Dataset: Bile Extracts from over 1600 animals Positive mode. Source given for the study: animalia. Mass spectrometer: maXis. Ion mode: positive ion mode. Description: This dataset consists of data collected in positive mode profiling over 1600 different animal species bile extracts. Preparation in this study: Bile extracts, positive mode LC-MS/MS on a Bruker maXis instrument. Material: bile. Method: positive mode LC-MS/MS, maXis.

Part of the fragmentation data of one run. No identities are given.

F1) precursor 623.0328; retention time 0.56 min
393.971 30
413.976 16
415.971 16
455.990 23
475.993 29
477.985 40
540.007 100
541.009 14
558.016 34
623.032 94

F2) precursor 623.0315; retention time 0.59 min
331.954 15
393.971 31
413.979 16
415.973 15
455.987 25
475.994 23
477.988 42
540.005 100
558.018 31
623.031 89

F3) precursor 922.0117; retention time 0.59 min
104.102 5
237.118 4
317.184 5
384.114 4
537.324 4
628.952 4
671.456 4
922.010 100

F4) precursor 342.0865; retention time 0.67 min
95.086 4
136.032 9
136.061 100
137.055 6
182.132 3
203.093 4
222.225 5
236.239 42
237.240 10
281.294 13

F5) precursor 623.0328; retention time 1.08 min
331.953 12
393.972 26
413.977 15
415.972 15
455.989 20
475.995 25
477.989 38
540.007 100
558.018 33
623.033 83

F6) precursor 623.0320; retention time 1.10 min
331.954 15
393.971 23
413.977 17
415.973 13
455.988 23
475.992 24
477.990 39
540.007 100
558.018 34
623.032 84

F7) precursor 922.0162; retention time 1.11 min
115.024 3
328.948 3
474.140 3
678.006 3
922.014 100

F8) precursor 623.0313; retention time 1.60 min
331.954 11
393.971 23
413.975 14
415.969 15
455.982 22
475.994 25
477.988 39
540.006 100
558.015 34
623.031 88

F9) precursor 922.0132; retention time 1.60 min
176.992 4
257.916 4
301.149 6
529.882 3
705.774 4
922.004 100

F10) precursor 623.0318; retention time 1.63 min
393.971 23
413.975 14
415.970 15
455.989 17
475.993 26
477.989 33
540.006 97
541.010 15
558.016 32
623.031 100

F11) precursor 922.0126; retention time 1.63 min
301.148 4
575.915 4
692.105 3
789.946 7
922.004 100

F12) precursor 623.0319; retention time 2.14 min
331.953 16
393.972 26
413.982 16
455.989 23
475.990 21
477.986 39
540.006 100
541.009 14
558.017 36
623.029 93

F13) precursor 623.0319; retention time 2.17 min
331.955 15
393.968 24
413.972 16
455.988 20
475.993 28
477.988 45
540.006 100
541.005 12
558.015 32
623.033 89

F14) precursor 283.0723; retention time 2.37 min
123.041 3
129.003 3
136.062 100
137.062 7
149.133 4
167.084 3
181.058 10
237.146 3
247.114 3
281.152 3

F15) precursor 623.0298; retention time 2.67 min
393.968 24
413.972 12
415.973 14
455.986 20
475.999 16
477.990 36
540.007 100
541.010 11
558.016 31
623.032 92

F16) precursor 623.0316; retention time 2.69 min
393.971 28
413.977 18
415.969 20
455.987 24
475.993 25
477.987 45
540.005 100
541.010 13
558.016 36
623.032 95

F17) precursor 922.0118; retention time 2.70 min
104.107 4
156.141 4
273.170 3
301.071 42
302.043 6
302.076 12
447.115 4
920.298 4
922.010 100

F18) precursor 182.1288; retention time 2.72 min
112.086 5
112.118 4
124.051 59
125.052 7
126.048 5
126.069 19
138.063 7
139.074 100
140.078 15
182.129 33

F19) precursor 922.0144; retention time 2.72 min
104.111 20
301.025 33
301.074 100
301.138 18
303.060 28
304.157 19
406.133 18
789.959 19
790.012 29

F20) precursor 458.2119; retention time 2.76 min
104.089 12
184.074 100
186.062 7
227.087 7
236.089 7
236.240 24
273.104 7
339.233 7
387.187 7
456.258 9

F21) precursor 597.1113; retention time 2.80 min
136.062 100
137.062 6
160.965 7
216.124 7
282.060 12
314.042 62
315.033 9
316.041 7
432.750 5
444.050 5

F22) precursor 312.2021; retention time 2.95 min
114.060 15
139.110 11
150.066 15
206.165 64
207.165 11
231.058 11
234.158 38
252.170 100
253.151 15
253.173 17

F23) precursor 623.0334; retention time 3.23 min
331.952 15
393.972 26
413.976 15
415.972 14
455.988 19
475.992 23
477.990 43
540.006 100
558.017 29
623.033 99

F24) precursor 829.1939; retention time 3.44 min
121.065 55
122.068 5
135.081 24
149.095 30
191.143 100
192.146 17
208.169 86
209.170 10
211.095 4
622.031 9

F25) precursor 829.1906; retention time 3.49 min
121.063 51
122.064 5
135.082 25
149.096 27
150.097 4
191.143 100
192.146 10
208.169 90
209.171 13
622.037 6

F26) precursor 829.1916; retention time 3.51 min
121.064 55
135.082 23
136.084 4
149.097 31
150.101 4
191.142 100
192.149 14
208.168 83
209.173 12
622.030 9

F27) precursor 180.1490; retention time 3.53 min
95.057 3
121.076 4
122.074 11
123.078 60
124.084 22
126.045 4
136.084 6
137.092 9
178.130 4
180.149 100

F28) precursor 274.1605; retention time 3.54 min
104.108 40
122.063 11
124.997 37
179.132 22
180.125 8
184.073 100
185.077 9
192.130 8
220.168 43
262.216 21

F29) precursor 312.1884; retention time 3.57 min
104.109 19
121.068 15
147.081 21
184.074 100
185.078 11
189.127 57
206.151 15
224.165 16
292.193 18
310.201 14

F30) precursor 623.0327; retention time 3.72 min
331.953 12
393.969 27
413.976 16
415.971 13
455.986 24
475.992 25
477.988 35
540.005 100
558.018 35
623.033 91

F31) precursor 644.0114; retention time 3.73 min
104.105 5
125.000 4
143.079 4
183.148 8
184.071 18
332.183 100
333.138 5
333.187 20
334.187 5
452.220 5

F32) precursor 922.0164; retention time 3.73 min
104.107 9
136.059 4
184.058 4
252.143 4
313.170 4
473.173 4
622.035 4
770.367 4
909.377 4
922.014 100

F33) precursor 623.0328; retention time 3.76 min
331.955 12
393.973 24
413.979 13
415.969 13
455.985 18
475.998 24
477.990 35
540.005 99
558.016 34
623.030 100

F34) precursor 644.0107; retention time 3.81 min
104.106 8
155.010 4
184.071 25
229.144 22
269.174 5
277.216 7
332.182 100
333.186 30
351.244 4
453.160 4

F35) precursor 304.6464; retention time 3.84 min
104.107 23
125.000 11
181.027 14
184.074 100
216.976 21
240.096 22
243.095 9
247.085 12
269.113 9
287.113 18

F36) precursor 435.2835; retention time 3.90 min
97.100 10
123.054 100
136.058 10
164.083 11
173.112 8
184.070 22
189.126 9
220.139 9
287.140 10
433.216 12

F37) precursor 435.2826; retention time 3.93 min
104.106 10
123.035 10
123.056 100
124.060 13
152.080 11
176.108 13
184.073 33
220.131 46
221.140 9
433.203 9

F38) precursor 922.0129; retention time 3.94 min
104.102 6
184.073 8
212.089 5
302.168 5
326.134 4
450.098 5
533.218 5
715.276 5
790.985 5
922.024 100

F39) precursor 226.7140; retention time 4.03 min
100.070 7
100.112 100
154.122 10
171.148 11
197.162 6
208.105 5
212.194 9
216.210 7
222.218 6
225.070 6

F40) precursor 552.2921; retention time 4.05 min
98.983 8
104.109 17
117.067 10
151.115 8
184.073 100
201.134 10
203.142 11
253.141 19
375.251 9
376.263 8

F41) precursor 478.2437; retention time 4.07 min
104.109 6
136.043 5
184.061 18
184.077 19
185.081 6
220.127 6
276.186 8
306.164 7
316.150 6
478.237 100

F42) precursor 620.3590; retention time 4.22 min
184.073 18
331.953 12
393.969 24
413.975 16
415.973 16
455.986 21
475.995 23
477.991 45
540.006 100
558.017 37

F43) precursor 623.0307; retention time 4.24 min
393.967 25
413.975 14
415.970 15
455.986 22
475.994 26
477.991 49
540.008 100
541.013 13
558.017 41
623.032 94

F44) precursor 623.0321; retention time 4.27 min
184.074 15
393.970 25
413.978 16
415.973 19
455.985 23
475.992 28
477.989 39
540.006 100
558.021 33
623.033 91

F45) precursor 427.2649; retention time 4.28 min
100.102 9
139.105 8
184.071 23
191.139 8
291.156 7
391.334 8
425.180 6
425.218 6
425.254 8
427.265 100

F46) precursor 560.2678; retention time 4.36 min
104.104 6
123.116 6
136.066 15
184.078 32
185.074 11
235.100 7
251.137 8
276.190 6
332.139 6
560.266 100

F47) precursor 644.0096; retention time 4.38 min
104.104 10
184.071 29
195.103 5
208.134 6
332.105 6
332.179 100
333.187 25
461.269 6
585.286 7
644.010 10

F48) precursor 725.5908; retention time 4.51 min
316.187 100
317.190 19
318.193 3
390.379 4
432.391 73
433.394 23
434.399 3

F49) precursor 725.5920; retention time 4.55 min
184.070 11
316.188 100
317.191 21
318.189 8
390.394 4
431.251 4
432.391 62
433.394 18
434.380 4
435.207 4

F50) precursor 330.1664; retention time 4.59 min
100.036 13
121.060 18
124.018 11
135.079 15
165.096 12
177.092 11
184.075 14
230.148 100
231.153 20
281.057 11

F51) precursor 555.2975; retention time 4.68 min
104.106 17
184.073 83
316.186 20
317.197 11
439.320 42
440.317 10
457.327 100
458.336 35
475.337 86
476.340 46

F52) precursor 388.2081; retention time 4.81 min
121.065 35
135.081 13
149.021 11
149.096 16
184.073 10
276.195 100
277.194 20
298.176 90
299.177 15
388.208 26

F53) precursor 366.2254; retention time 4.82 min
121.065 100
135.077 24
136.062 14
149.093 38
184.069 10
232.152 9
276.196 83
277.209 12
330.232 8
348.262 13

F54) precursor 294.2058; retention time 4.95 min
105.067 11
107.081 7
121.033 11
121.063 100
122.069 14
135.079 30
149.095 25
191.148 24
276.195 6
294.207 7

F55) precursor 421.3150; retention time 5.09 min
100.042 3
123.055 19
184.072 5
290.169 3
333.281 4
361.284 100
362.284 20
363.290 3

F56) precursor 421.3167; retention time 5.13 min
121.065 3
123.056 19
135.077 2
136.061 2
184.074 7
361.281 100
362.186 3
362.286 22
363.276 4

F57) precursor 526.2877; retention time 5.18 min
104.107 52
124.999 17
140.068 11
184.073 100
185.077 7
275.200 6
294.209 6
506.343 15
507.311 6
507.364 11

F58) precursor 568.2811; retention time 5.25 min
104.107 15
124.997 6
184.074 100
185.079 11
195.006 3
198.976 3
417.276 4
505.230 3
550.272 3
551.287 2

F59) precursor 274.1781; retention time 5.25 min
159.078 7
160.078 9
173.086 6
216.102 16
226.253 32
230.119 27
244.126 16
258.152 9
259.151 7
274.178 100

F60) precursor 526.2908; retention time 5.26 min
98.982 9
119.084 8
123.061 8
125.001 10
155.007 7
184.072 100
191.150 7
276.194 7
281.261 19
385.203 10

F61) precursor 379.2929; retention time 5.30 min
106.027 9
123.055 100
124.056 3
184.073 6
348.264 3
361.284 21
362.279 4
379.294 62

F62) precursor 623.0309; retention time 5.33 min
393.969 18
413.976 11
415.966 14
455.987 17
475.994 20
477.987 35
540.006 100
541.009 11
558.014 31
623.032 79

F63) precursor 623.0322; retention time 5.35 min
393.968 23
413.976 17
415.970 19
455.990 26
475.997 26
477.988 42
540.005 100
541.008 13
558.015 33
623.030 84

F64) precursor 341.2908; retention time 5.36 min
95.087 4
238.252 30
239.255 8
281.257 100
282.261 20
283.269 3

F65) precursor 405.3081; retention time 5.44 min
123.055 100
124.059 7
184.071 15
333.285 5
333.329 17
360.333 11
362.347 5
387.300 11
388.305 8
405.307 57

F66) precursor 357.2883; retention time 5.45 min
112.052 9
123.055 58
124.061 9
125.057 10
184.073 23
294.253 83
295.232 26
296.236 8
314.309 15
357.287 100

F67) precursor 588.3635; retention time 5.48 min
104.108 16
105.109 2
124.999 2
184.073 100
185.074 8
258.110 3
570.360 11
571.356 3

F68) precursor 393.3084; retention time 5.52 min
106.029 8
110.070 7
123.054 100
136.062 5
149.022 9
184.071 24
361.281 18
362.288 5
375.295 6
393.309 48

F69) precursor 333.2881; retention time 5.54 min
106.029 7
123.055 81
124.057 4
333.287 100

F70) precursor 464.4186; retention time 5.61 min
100.114 18
184.074 61
276.199 6
309.284 7
333.281 9
340.284 6
419.221 6
419.363 69
420.363 17
464.422 100

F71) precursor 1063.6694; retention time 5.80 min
104.107 37
184.072 64
507.246 13
518.319 34
520.336 82
521.341 23
542.320 34
544.337 100
545.343 32
566.321 25

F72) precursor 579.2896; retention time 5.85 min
98.982 20
104.109 25
135.089 11
149.131 12
155.009 79
184.072 100
218.059 20
245.228 11
263.238 15
337.272 29

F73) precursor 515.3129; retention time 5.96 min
104.107 26
146.981 15
184.074 5
313.270 16
415.220 3
459.246 100
460.247 7
478.331 2

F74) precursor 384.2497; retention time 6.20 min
184.073 16
189.134 5
309.303 5
324.328 5
330.249 6
338.345 5
348.271 6
366.214 6
382.298 22
384.249 100

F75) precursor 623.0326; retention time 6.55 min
184.073 40
283.019 31
341.305 15
393.970 18
455.991 17
475.998 22
477.991 34
540.008 100
558.016 25
623.033 83

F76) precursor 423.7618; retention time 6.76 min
184.072 100
247.088 35
287.105 17
351.180 24
369.194 55
370.191 19
387.204 66
388.218 14
405.312 25
419.270 20

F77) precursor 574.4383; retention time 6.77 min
104.106 13
121.064 20
135.075 11
184.073 100
185.077 12
384.299 98
385.301 22
389.310 10
478.329 8
574.438 55

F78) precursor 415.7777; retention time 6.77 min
155.007 6
169.100 6
184.073 100
185.073 17
197.100 5
206.060 5
263.235 4
354.336 4
381.311 5
399.327 11

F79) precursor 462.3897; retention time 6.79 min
121.063 100
122.066 17
135.080 29
149.097 18
184.036 7
184.073 69
191.145 10
226.250 61
227.240 12
272.258 10

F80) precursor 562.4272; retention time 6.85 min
104.107 54
121.065 11
125.002 13
128.106 12
184.073 100
185.081 13
195.007 9
372.302 35
373.312 11
562.430 33

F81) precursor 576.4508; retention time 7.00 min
104.106 6
121.064 19
135.080 11
149.095 7
184.070 26
386.316 100
387.320 29
388.321 4
515.305 11
576.453 70

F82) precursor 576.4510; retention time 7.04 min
104.107 16
121.064 15
125.001 9
184.073 100
369.295 8
386.316 92
387.323 19
515.309 14
574.387 9
576.452 44

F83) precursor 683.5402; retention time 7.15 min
184.074 59
185.071 5
341.309 6
349.218 10
350.205 5
350.240 5
351.231 8
353.264 100
354.268 25
627.374 5

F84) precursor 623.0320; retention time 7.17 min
184.069 15
393.968 18
413.972 17
415.972 14
455.981 16
475.985 24
477.991 39
540.005 100
558.023 31
623.031 98

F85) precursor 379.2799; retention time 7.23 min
107.074 6
121.062 10
131.089 8
195.109 8
211.146 6
250.166 13
269.198 8
323.271 9
363.311 19
379.277 100

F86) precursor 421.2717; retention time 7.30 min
95.088 8
98.985 41
107.085 7
109.098 9
123.119 7
146.980 18
154.977 12
155.010 100
184.071 51
321.154 11

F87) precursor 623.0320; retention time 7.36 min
184.070 20
393.970 22
415.969 17
455.986 24
475.995 20
477.988 45
540.005 100
541.006 18
558.022 33
623.030 92

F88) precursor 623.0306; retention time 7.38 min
184.071 14
393.965 29
413.975 17
415.972 20
455.988 24
475.992 22
477.991 34
540.007 100
558.005 26
623.033 94

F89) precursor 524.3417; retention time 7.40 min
104.107 13
124.999 13
184.074 100
185.074 4
186.078 7
333.324 7
341.238 4
341.278 5
341.311 10
342.297 4

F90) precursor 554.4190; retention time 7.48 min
121.065 9
135.080 4
142.122 12
170.129 5
184.074 14
276.192 31
277.197 6
294.200 7
301.209 100
302.211 5

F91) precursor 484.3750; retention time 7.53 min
111.119 1
124.939 2
140.064 1
147.116 1
184.071 7
195.005 2
342.311 2
465.235 3
482.353 1
484.373 100

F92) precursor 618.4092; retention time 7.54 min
184.073 15
276.195 13
298.176 63
299.180 10
343.221 12
393.965 6
477.987 13
540.001 23
558.017 11
618.409 100

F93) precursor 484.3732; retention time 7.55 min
121.066 8
145.109 4
147.069 5
147.115 7
184.071 13
228.227 5
342.308 4
465.236 7
482.326 5
484.377 100

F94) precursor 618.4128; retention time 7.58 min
184.071 2
276.195 12
277.199 2
298.177 51
299.181 9
325.214 2
343.222 3
540.004 6
558.014 3
618.411 100

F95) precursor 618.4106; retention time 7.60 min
121.064 2
184.076 2
276.194 13
277.198 2
298.176 56
299.180 10
343.222 3
477.990 2
540.008 4
618.411 100

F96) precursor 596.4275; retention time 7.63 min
121.064 4
184.073 8
276.197 22
277.205 3
298.176 49
299.177 15
321.244 5
593.395 5
594.411 7
596.426 100

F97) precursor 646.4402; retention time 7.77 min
121.063 13
184.074 18
276.193 32
298.173 85
299.182 12
353.246 7
369.241 15
371.260 8
644.426 53
646.439 100

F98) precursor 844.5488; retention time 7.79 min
146.980 7
184.073 100
185.075 7
661.391 3
661.471 22
662.475 9
663.478 3
785.472 10
786.476 6
844.555 9

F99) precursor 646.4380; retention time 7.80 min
184.070 19
265.261 7
276.198 15
277.198 6
298.178 78
299.176 18
369.237 10
371.258 6
644.429 47
646.438 100

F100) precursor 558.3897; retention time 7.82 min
145.075 2
184.075 10
276.202 3
540.310 3
540.360 5
540.391 5
541.350 2
556.346 3
556.527 2
558.390 100
